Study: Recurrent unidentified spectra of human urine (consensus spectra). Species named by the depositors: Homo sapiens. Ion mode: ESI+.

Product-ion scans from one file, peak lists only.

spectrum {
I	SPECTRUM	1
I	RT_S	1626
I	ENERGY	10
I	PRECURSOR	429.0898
M/Z,norm. int.
276.3072,3
278.2815,2
331.7658,3
353.0612,2
359.0289,14
416.9854,3
429.0891,100
}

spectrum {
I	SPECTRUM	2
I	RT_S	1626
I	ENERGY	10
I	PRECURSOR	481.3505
M/Z,norm. int.
53.0160,3
129.0191,2
150.0846,2
341.1550,3
351.8270,3
396.7032,3
419.7278,3
481.3506,100
}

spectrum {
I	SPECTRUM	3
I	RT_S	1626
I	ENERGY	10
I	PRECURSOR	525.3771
M/Z,norm. int.
57.0490,1
254.7751,3
296.2431,3
439.8791,3
509.0459,3
525.3767,100
}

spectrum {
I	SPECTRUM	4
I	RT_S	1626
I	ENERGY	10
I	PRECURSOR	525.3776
M/Z,norm. int.
55.0250,3
154.0693,2
216.1910,3
225.9158,3
243.1614,3
258.9341,2
269.1894,3
435.3023,2
525.3771,100
}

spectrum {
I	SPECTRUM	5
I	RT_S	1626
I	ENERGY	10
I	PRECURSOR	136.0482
M/Z,norm. int.
91.0543,1
92.0495,1
136.0482,100
}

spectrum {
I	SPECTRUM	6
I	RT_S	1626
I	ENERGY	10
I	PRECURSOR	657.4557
M/Z,norm. int.
115.0558,6
132.0016,6
143.9195,5
281.7247,5
307.2512,7
490.2343,6
509.8339,6
529.6914,6
591.9357,5
657.4557,100
}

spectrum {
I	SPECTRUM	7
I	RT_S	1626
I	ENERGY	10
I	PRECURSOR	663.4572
M/Z,norm. int.
59.0602,4
129.9512,3
257.9454,3
347.6521,3
348.7408,3
398.2336,3
416.8939,3
460.8103,3
607.3917,30
663.4547,100
}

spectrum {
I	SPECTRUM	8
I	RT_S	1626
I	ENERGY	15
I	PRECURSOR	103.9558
M/Z,norm. int.
58.0653,5
62.9292,100
75.1000,5
103.9557,4
}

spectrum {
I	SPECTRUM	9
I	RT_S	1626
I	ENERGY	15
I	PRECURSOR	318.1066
M/Z,norm. int.
235.8526,8
253.8627,38
253.8987,10
271.8747,14
276.8789,23
276.8989,23
294.9095,24
295.0905,100
305.0864,8
318.1064,80
}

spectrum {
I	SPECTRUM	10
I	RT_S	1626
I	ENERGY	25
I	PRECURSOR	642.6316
M/Z,norm. int.
80.9480,5
83.9107,5
89.0599,6
132.8328,5
148.1072,5
280.9211,5
325.2780,6
433.4781,6
440.8201,5
642.6305,100
}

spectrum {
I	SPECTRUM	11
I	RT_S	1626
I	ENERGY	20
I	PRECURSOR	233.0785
M/Z,norm. int.
160.0284,8
163.0279,16
178.2266,8
181.0382,15
204.0543,13
207.0544,37
212.9218,11
215.0894,8
230.0697,8
233.0790,100
}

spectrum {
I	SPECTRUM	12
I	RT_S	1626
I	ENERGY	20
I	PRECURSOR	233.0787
M/Z,norm. int.
84.9599,8
119.0016,9
163.0279,36
181.0384,10
186.0439,7
189.0439,15
194.9113,11
207.0543,32
215.0889,7
233.0792,100
}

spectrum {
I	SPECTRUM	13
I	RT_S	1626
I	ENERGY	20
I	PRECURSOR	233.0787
M/Z,norm. int.
84.9598,7
119.0014,8
163.0279,29
186.0440,9
189.0435,15
194.9115,10
207.0544,35
212.9219,7
230.0697,7
233.0793,100
}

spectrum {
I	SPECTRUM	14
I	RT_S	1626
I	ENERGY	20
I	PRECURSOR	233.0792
M/Z,norm. int.
84.9598,11
119.0016,14
145.0174,19
153.0290,7
163.0283,47
186.0441,9
189.0438,31
194.9113,19
207.0541,35
233.0798,100
}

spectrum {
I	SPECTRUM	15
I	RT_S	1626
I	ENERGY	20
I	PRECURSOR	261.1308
M/Z,norm. int.
261.1310,100
}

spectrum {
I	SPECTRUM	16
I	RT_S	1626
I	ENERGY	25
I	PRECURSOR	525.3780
M/Z,norm. int.
75.0645,2
83.1017,2
90.9767,2
121.9686,2
188.0322,2
279.1264,1
297.2004,2
360.3707,2
366.7863,2
525.3771,100
}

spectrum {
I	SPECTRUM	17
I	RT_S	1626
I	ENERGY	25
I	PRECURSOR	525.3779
M/Z,norm. int.
74.0073,3
152.9658,4
239.9045,3
254.8050,3
288.9209,3
317.0010,3
403.7273,3
467.8937,3
468.9696,3
525.3772,100
}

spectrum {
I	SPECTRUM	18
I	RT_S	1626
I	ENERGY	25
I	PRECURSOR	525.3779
M/Z,norm. int.
54.0421,3
90.9768,5
115.0107,2
178.2285,6
223.1140,3
224.0049,3
412.9589,3
460.0716,3
525.3775,100
}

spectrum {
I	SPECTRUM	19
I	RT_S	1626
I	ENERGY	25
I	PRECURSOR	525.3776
M/Z,norm. int.
67.9745,3
76.1111,3
80.9479,4
82.9450,3
88.9006,3
214.0798,3
229.8347,3
279.2187,3
458.9014,3
525.3769,100
}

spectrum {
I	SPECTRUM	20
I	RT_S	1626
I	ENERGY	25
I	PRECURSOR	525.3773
M/Z,norm. int.
80.9480,3
107.0194,2
206.9551,2
247.1082,3
387.1552,2
431.3797,2
431.4584,3
491.4416,2
522.2687,2
525.3770,100
}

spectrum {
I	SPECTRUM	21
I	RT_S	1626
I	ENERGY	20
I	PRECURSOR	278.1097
M/Z,norm. int.
80.9480,4
95.1222,2
96.9990,2
191.1148,3
204.7731,3
233.0704,4
234.0734,5
252.0851,3
272.0161,3
278.1090,100
}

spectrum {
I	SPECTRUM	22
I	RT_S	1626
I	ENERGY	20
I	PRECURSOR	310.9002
M/Z,norm. int.
65.9053,22
89.0598,42
123.9479,41
178.2254,54
219.2483,42
267.1751,47
283.1701,100
308.9792,40
}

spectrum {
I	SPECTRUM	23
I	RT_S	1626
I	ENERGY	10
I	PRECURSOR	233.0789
M/Z,norm. int.
96.9219,9
173.0784,8
191.9707,9
191.9942,4
206.9756,1
209.9801,16
210.9807,2
233.0787,100
}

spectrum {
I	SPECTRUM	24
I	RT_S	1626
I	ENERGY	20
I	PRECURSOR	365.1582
M/Z,norm. int.
133.1181,1
147.8604,1
149.1488,2
224.0191,1
250.1496,2
289.6834,2
307.8940,2
349.8237,1
365.1576,100
}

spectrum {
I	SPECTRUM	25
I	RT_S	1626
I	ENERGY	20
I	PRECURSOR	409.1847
M/Z,norm. int.
56.0679,3
107.9668,4
194.2415,3
210.9833,3
220.9346,3
221.9630,2
264.9410,2
283.1281,3
362.8086,3
409.1836,100
}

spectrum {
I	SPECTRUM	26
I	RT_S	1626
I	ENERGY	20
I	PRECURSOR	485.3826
M/Z,norm. int.
54.9225,2
71.8929,2
98.9134,2
101.9426,2
133.0859,3
177.1124,3
227.2254,2
236.8097,2
363.1736,2
485.3821,100
}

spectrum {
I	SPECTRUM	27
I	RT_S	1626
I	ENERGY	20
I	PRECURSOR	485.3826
M/Z,norm. int.
130.0202,3
144.1843,3
148.0423,3
182.9943,3
206.1962,3
342.3740,4
391.0402,3
414.0959,4
485.3821,100
}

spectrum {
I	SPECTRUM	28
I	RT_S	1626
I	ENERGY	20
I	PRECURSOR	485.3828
M/Z,norm. int.
92.9551,4
100.0736,4
236.0949,3
262.2529,4
277.2437,4
278.9997,4
289.8099,4
415.8238,4
435.7606,4
485.3823,100
}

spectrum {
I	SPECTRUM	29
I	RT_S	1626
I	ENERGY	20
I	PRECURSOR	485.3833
M/Z,norm. int.
88.0684,3
125.9437,2
195.9559,3
205.8124,3
215.0674,3
257.2672,2
324.0354,3
378.0738,2
392.2428,3
485.3823,100
}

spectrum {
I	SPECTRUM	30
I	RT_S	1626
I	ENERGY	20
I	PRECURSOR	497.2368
M/Z,norm. int.
89.0600,3
133.0859,3
142.0387,3
258.0013,3
283.1760,3
287.2717,3
349.9963,3
428.9392,3
460.9710,3
497.2369,100
}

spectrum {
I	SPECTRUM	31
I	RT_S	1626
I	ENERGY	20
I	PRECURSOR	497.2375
M/Z,norm. int.
240.8119,2
294.9542,2
307.0140,2
326.3925,2
348.2832,2
357.1433,2
374.4143,2
423.1039,2
492.9888,2
497.2367,100
}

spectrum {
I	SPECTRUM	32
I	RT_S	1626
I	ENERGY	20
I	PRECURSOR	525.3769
M/Z,norm. int.
53.9963,4
94.9951,5
146.8142,4
208.0141,4
305.9556,4
335.1343,5
409.1464,5
501.1349,4
514.8331,4
525.3771,100
}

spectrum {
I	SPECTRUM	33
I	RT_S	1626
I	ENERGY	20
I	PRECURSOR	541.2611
M/Z,norm. int.
214.2304,5
286.0107,5
357.1333,6
538.8868,6
541.2627,100
}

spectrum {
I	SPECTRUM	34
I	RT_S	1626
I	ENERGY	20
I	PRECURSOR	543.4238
M/Z,norm. int.
65.9955,5
74.9827,5
89.0598,6
109.9132,4
113.8925,5
129.9410,5
273.7930,5
371.1597,5
423.2609,5
543.4249,100
}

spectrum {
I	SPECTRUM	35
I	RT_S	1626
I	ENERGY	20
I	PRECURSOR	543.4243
M/Z,norm. int.
73.0647,3
97.8672,3
233.7382,2
317.7245,3
326.3193,2
343.9571,3
377.0732,2
463.2576,3
498.6610,3
543.4243,100
}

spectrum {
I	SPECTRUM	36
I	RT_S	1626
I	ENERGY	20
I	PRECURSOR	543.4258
M/Z,norm. int.
206.0242,2
255.0262,2
310.8336,2
343.1786,2
392.7477,2
434.1241,2
480.1070,4
506.8434,2
521.7541,2
543.4243,100
}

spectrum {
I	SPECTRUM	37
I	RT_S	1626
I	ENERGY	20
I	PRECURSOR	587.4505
M/Z,norm. int.
89.0464,3
133.0865,3
145.8562,3
146.8321,3
177.9766,3
178.2289,4
423.1343,3
475.7732,3
579.1473,3
587.4509,100
}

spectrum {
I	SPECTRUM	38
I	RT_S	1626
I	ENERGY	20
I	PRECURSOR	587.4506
M/Z,norm. int.
89.0598,3
124.9489,2
178.2085,2
190.1439,2
260.2545,2
288.9239,3
298.8514,2
502.6097,2
511.4384,2
587.4513,100
}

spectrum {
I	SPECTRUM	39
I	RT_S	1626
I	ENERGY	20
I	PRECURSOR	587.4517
M/Z,norm. int.
61.9659,2
89.0600,3
309.6795,3
335.1806,3
342.9342,2
354.6826,3
355.8854,3
357.8030,3
381.9896,3
587.4506,100
}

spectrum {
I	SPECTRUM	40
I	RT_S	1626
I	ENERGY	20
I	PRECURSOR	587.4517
M/Z,norm. int.
101.9898,3
248.8282,6
290.9165,6
313.3542,5
348.9168,5
431.4463,5
462.2700,4
587.4506,100
}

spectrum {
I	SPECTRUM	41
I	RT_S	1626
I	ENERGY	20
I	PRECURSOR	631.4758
M/Z,norm. int.
64.0820,5
77.0809,6
82.9288,5
214.8536,4
301.9092,6
316.8654,8
326.3120,6
395.1835,6
453.4334,6
631.4775,100
}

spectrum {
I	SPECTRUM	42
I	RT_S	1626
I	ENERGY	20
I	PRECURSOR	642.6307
M/Z,norm. int.
54.0565,3
89.0598,3
155.9594,3
199.2254,2
298.1830,3
322.9627,3
323.9145,3
470.5081,3
526.5492,3
642.6303,100
}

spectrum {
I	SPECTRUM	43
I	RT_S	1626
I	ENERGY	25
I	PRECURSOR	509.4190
M/Z,norm. int.
80.9480,2
90.9767,2
178.2252,4
214.9179,2
220.9346,3
232.9282,4
318.8770,2
336.8887,2
416.9746,1
509.4188,100
}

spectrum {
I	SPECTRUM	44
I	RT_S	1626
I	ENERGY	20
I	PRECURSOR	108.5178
M/Z,norm. int.
52.9123,4
67.9352,27
77.0013,12
80.0497,13
85.0070,22
86.0067,100
92.9668,7
95.0119,9
}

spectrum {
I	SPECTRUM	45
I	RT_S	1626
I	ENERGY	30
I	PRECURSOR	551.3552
M/Z,norm. int.
550.6286,4
551.3551,100
551.6308,2
}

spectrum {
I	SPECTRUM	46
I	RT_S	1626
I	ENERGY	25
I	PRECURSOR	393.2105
M/Z,norm. int.
393.2102,100
}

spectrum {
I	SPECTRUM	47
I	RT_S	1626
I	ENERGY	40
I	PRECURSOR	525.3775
M/Z,norm. int.
61.9709,2
69.9152,2
73.8934,2
80.9480,4
161.0540,3
232.9291,4
313.8018,3
338.0135,3
517.0730,3
525.3770,100
}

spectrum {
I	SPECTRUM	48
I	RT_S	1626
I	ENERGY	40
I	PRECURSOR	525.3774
M/Z,norm. int.
80.9479,5
90.9766,4
95.9044,3
158.9955,3
181.8707,3
219.9999,3
238.0933,3
348.2614,3
467.1280,3
525.3769,100
}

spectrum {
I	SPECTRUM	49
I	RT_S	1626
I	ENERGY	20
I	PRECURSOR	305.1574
M/Z,norm. int.
305.1571,100
}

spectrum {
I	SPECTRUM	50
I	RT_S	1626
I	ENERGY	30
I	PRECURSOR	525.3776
M/Z,norm. int.
80.9479,2
84.1160,2
90.9766,3
106.0935,2
107.9668,2
178.2286,4
369.1545,2
389.1731,2
488.1713,2
525.3768,100
}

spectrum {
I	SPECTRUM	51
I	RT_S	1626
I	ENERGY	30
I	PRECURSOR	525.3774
M/Z,norm. int.
80.9480,4
110.1001,3
150.9612,2
211.9427,2
221.2636,2
275.0646,2
393.8142,3
414.6551,2
463.1080,2
525.3770,100
}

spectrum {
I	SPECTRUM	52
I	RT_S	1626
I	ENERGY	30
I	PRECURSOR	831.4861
M/Z,norm. int.
149.0439,18
184.0724,29
221.0835,19
239.0939,17
283.0180,36
285.0089,20
299.0609,30
311.2937,64
355.0691,39
831.4855,100
}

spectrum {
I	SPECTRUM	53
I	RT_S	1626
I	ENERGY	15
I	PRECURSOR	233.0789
M/Z,norm. int.
96.9218,19
173.0784,17
175.1310,6
191.9705,30
191.9940,8
202.9807,8
206.9754,9
209.9796,43
210.9803,5
233.0789,100
}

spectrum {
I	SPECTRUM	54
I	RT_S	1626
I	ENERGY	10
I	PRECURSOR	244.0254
M/Z,norm. int.
107.9669,4
177.0195,7
200.0355,3
202.9988,8
208.0133,3
221.0093,100
244.0252,79
}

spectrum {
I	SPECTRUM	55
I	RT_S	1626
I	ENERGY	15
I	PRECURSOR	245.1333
M/Z,norm. int.
117.0848,3
173.0135,12
180.9552,5
184.8891,7
203.9710,3
204.0189,3
207.0162,16
209.0115,19
227.1216,5
245.1336,100
}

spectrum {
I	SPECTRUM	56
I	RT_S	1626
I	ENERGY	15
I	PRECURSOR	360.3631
M/Z,norm. int.
107.9668,1
170.9199,1
184.8887,2
224.0292,4
230.9933,1
318.8507,2
337.8594,1
360.3623,100
}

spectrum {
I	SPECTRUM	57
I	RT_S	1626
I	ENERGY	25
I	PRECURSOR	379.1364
M/Z,norm. int.
80.9472,3
89.0590,2
90.9760,4
133.0851,1
136.0475,6
178.2298,1
319.1944,1
379.1364,100
}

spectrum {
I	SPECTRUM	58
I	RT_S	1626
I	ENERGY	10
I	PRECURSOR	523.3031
M/Z,norm. int.
178.2280,1
306.8943,5
523.3037,100
}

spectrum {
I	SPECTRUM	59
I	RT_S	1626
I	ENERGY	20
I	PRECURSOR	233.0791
M/Z,norm. int.
84.9598,13
145.0175,9
163.0282,41
189.0439,19
194.9114,18
195.9095,10
207.0544,30
210.8992,9
212.9221,12
233.0796,100
}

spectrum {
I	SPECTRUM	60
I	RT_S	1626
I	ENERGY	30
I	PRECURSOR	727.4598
M/Z,norm. int.
71.0843,1
89.0585,2
95.0844,1
311.2936,1
359.2184,2
727.4599,100
}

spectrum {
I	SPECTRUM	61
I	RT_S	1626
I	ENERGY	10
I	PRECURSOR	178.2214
M/Z,norm. int.
88.0216,7
113.9637,16
136.9253,19
137.9229,49
137.9642,19
154.9357,98
155.9335,78
155.9748,100
}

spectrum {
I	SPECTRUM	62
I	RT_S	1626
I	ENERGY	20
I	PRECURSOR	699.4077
M/Z,norm. int.
89.0573,1
133.0837,2
311.2929,3
312.2965,1
359.1656,1
699.4069,100
}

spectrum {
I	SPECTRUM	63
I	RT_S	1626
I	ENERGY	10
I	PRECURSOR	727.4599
M/Z,norm. int.
727.4599,100
}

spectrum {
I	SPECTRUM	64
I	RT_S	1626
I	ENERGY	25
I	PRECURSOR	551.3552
M/Z,norm. int.
550.6285,5
551.3550,100
551.6308,2
}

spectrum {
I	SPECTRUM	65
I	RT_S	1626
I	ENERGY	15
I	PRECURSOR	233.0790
M/Z,norm. int.
96.9218,15
148.0040,5
173.0783,15
175.1313,6
191.9937,7
206.9752,8
209.9802,32
210.9803,6
220.9913,2
233.0788,100
}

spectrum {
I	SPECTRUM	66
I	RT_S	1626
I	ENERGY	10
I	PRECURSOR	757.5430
M/Z,norm. int.
757.4670,11
757.5415,100
758.0180,1
}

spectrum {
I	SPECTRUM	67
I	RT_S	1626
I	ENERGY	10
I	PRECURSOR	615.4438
M/Z,norm. int.
227.1982,1
415.2522,1
615.4435,100
}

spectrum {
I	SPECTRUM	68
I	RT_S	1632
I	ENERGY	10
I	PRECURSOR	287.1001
M/Z,norm. int.
80.9476,3
205.9624,4
220.0007,3
223.9730,7
245.8796,3
246.0060,1
246.9887,3
263.8903,3
270.0736,3
287.1001,100
}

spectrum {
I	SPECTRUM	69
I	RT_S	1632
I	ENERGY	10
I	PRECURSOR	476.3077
M/Z,norm. int.
106.9343,5
148.1480,6
205.0963,5
215.1281,5
267.7620,5
363.6934,5
384.7150,5
411.8548,5
459.2805,85
476.3070,100
}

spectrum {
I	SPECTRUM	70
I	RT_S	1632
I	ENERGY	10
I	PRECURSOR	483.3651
M/Z,norm. int.
283.1738,1
411.2283,1
414.8675,1
465.3784,1
474.2986,2
474.8010,1
483.3653,100
}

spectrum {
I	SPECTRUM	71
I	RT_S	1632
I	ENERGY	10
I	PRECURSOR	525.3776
M/Z,norm. int.
54.0806,2
74.9204,3
100.9315,2
206.7836,4
303.8845,4
370.4121,5
394.3567,3
504.1094,5
525.3771,100
}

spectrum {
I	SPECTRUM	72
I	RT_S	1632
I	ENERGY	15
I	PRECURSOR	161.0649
M/Z,norm. int.
114.9562,2
116.9720,1
119.9575,12
126.0442,3
137.9680,6
139.0518,15
148.0572,5
155.9830,1
158.0651,2
161.0650,100
}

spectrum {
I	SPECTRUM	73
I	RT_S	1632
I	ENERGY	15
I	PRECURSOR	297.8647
M/Z,norm. int.
80.9480,100
90.9769,51
136.0615,10
199.0036,9
209.0114,5
229.9959,72
233.9002,6
256.9704,4
262.1443,10
274.8658,5
}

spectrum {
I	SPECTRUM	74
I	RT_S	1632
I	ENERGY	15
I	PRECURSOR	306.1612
M/Z,norm. int.
90.9770,2
107.9672,1
238.9079,1
241.8695,2
242.8691,1
259.8808,3
260.8777,1
264.8873,1
282.8970,1
306.1611,100
}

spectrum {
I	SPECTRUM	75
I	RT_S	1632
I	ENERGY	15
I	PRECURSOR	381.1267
M/Z,norm. int.
80.9479,12
173.0785,100
175.0022,10
228.9983,43
230.9931,21
231.9963,6
232.9908,10
244.8439,6
244.9720,12
262.0845,6
}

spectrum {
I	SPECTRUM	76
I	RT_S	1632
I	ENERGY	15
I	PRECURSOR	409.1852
M/Z,norm. int.
80.9479,2
107.9668,4
119.0012,2
220.9342,3
239.8772,2
344.7973,8
345.7958,4
362.8078,5
367.8791,2
409.1841,100
}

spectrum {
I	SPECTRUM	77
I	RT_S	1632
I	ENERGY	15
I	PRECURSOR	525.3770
M/Z,norm. int.
100.0967,4
178.9897,3
218.9493,3
306.8961,4
312.3012,3
324.8708,3
337.9353,3
345.8153,3
389.4786,3
525.3770,100
}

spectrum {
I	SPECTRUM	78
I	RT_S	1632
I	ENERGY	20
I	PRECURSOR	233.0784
M/Z,norm. int.
119.0014,8
163.0278,32
177.1094,6
186.0439,10
189.0436,16
194.9108,12
207.0538,31
209.9785,8
215.0890,12
233.0793,100
}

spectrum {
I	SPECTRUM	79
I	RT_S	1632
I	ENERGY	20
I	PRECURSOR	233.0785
M/Z,norm. int.
163.0279,17
175.1313,5
178.2282,9
181.0389,20
204.0546,17
207.0542,35
209.9781,5
212.9216,8
230.0700,10
233.0789,100
}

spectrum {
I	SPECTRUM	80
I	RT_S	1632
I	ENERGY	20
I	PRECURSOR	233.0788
M/Z,norm. int.
60.9696,4
163.0280,18
181.0385,20
186.0441,12
189.1725,5
204.0542,22
207.0543,39
212.9219,9
230.0702,20
233.0790,100
}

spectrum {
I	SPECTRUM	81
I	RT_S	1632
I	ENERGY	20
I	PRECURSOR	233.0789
M/Z,norm. int.
163.0278,13
178.2261,7
181.0386,19
186.0441,10
204.0544,12
207.0542,44
212.9212,7
215.0893,8
230.0701,15
233.0790,100
}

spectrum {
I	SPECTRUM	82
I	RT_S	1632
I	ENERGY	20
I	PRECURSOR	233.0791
M/Z,norm. int.
84.9598,12
119.0017,8
163.0282,32
181.0388,7
189.0437,14
194.9114,13
207.0541,36
209.9787,8
212.9219,13
233.0797,100
}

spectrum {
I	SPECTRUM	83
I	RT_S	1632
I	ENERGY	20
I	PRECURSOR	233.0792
M/Z,norm. int.
84.9598,7
117.0545,7
163.0281,15
181.0385,15
186.0439,7
204.0544,13
207.0547,36
215.0888,7
230.0699,12
233.0792,100
}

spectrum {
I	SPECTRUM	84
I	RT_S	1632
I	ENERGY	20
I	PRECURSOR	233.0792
M/Z,norm. int.
84.9598,9
145.0175,10
163.0282,31
189.0440,19
194.9118,20
195.9092,11
207.0543,21
210.8994,20
212.9222,10
233.0796,100
}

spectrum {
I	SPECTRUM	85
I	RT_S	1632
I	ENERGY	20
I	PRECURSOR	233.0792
M/Z,norm. int.
84.9599,10
119.0018,9
145.0176,9
153.0292,9
163.0282,47
181.0388,9
189.0436,28
194.9116,17
207.0546,38
233.0799,100
}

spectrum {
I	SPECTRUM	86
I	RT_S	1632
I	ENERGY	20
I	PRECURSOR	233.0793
M/Z,norm. int.
84.9599,13
145.0176,7
163.0281,29
189.0441,17
194.9118,17
195.9088,7
207.0542,20
210.8991,9
213.9197,7
233.0794,100
}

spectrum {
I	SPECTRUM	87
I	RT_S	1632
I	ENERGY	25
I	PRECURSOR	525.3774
M/Z,norm. int.
65.9454,2
80.9478,3
95.8859,3
120.0607,2
170.0253,2
178.2273,4
195.1036,3
287.7478,2
500.8654,3
525.3768,100
}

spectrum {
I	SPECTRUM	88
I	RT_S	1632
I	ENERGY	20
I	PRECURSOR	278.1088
M/Z,norm. int.
74.0927,2
98.1021,2
102.0211,2
105.0999,2
123.9713,2
233.0710,4
234.0737,4
251.0812,2
260.1193,3
278.1092,100
}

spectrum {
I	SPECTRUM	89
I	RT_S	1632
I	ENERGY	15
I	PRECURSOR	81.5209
M/Z,norm. int.
56.9650,100
70.0129,8
79.0182,44
}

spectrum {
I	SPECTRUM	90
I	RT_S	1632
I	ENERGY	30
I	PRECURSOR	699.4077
M/Z,norm. int.
57.0675,1
71.0830,1
89.0574,3
133.0837,1
283.2615,1
311.2930,5
312.2962,1
331.1866,6
699.4068,100
}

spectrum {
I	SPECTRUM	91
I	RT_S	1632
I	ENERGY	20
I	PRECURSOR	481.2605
M/Z,norm. int.
57.0700,4
89.0600,7
118.0545,4
268.8940,4
301.8767,4
372.1197,4
393.8240,4
396.4499,4
429.9194,4
481.2633,100
}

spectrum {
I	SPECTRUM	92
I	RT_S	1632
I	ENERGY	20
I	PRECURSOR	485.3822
M/Z,norm. int.
79.0593,2
89.0600,2
96.0138,2
151.8197,2
194.9978,2
227.7542,2
293.8858,2
384.8244,2
461.3556,2
485.3824,100
}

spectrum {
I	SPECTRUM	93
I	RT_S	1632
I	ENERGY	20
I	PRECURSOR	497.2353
M/Z,norm. int.
59.0427,3
174.0917,3
178.2263,5
241.2534,3
293.3533,3
343.7410,4
362.1267,3
441.2097,15
450.8283,3
497.2371,100
}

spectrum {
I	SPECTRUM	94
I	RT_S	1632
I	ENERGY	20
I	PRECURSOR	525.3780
M/Z,norm. int.
80.9478,3
126.9574,2
208.2000,2
241.1061,2
259.9268,2
289.0226,2
360.0814,2
398.3689,2
416.3999,3
525.3767,100
}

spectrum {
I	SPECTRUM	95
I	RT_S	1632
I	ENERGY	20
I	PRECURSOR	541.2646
M/Z,norm. int.
80.0757,5
89.0600,5
124.8704,6
150.9356,5
180.1567,5
194.2162,5
207.2431,6
233.8626,5
516.9052,6
541.2629,100
}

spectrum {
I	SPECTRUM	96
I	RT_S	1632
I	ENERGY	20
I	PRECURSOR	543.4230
M/Z,norm. int.
90.9768,4
108.0194,3
110.0369,4
184.8757,3
269.8198,4
374.0599,4
412.4350,4
466.4301,4
506.6121,3
543.4241,100
}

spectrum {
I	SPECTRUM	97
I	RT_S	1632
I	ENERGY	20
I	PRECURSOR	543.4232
M/Z,norm. int.
233.0175,3
272.9034,3
328.0739,3
334.1662,3
368.0834,2
480.1061,4
485.7020,3
543.4240,100
}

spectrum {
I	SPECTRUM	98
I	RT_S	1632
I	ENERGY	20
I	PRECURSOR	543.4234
M/Z,norm. int.
94.0073,4
94.8693,4
105.0728,4
166.0769,4
169.7951,4
178.2255,10
259.9049,4
437.2299,5
541.7187,4
543.4238,100
}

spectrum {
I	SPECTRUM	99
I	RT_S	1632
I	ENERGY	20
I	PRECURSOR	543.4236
M/Z,norm. int.
55.9018,2
64.9495,2
97.0427,2
208.9250,2
221.0630,2
338.9306,2
434.8159,2
440.7020,2
530.8500,2
543.4243,100
}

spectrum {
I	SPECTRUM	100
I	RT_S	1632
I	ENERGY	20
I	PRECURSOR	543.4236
M/Z,norm. int.
59.0486,4
178.1478,4
278.1246,4
305.2191,4
323.3537,4
343.8085,4
444.2614,4
451.0923,3
480.1078,5
543.4233,100
}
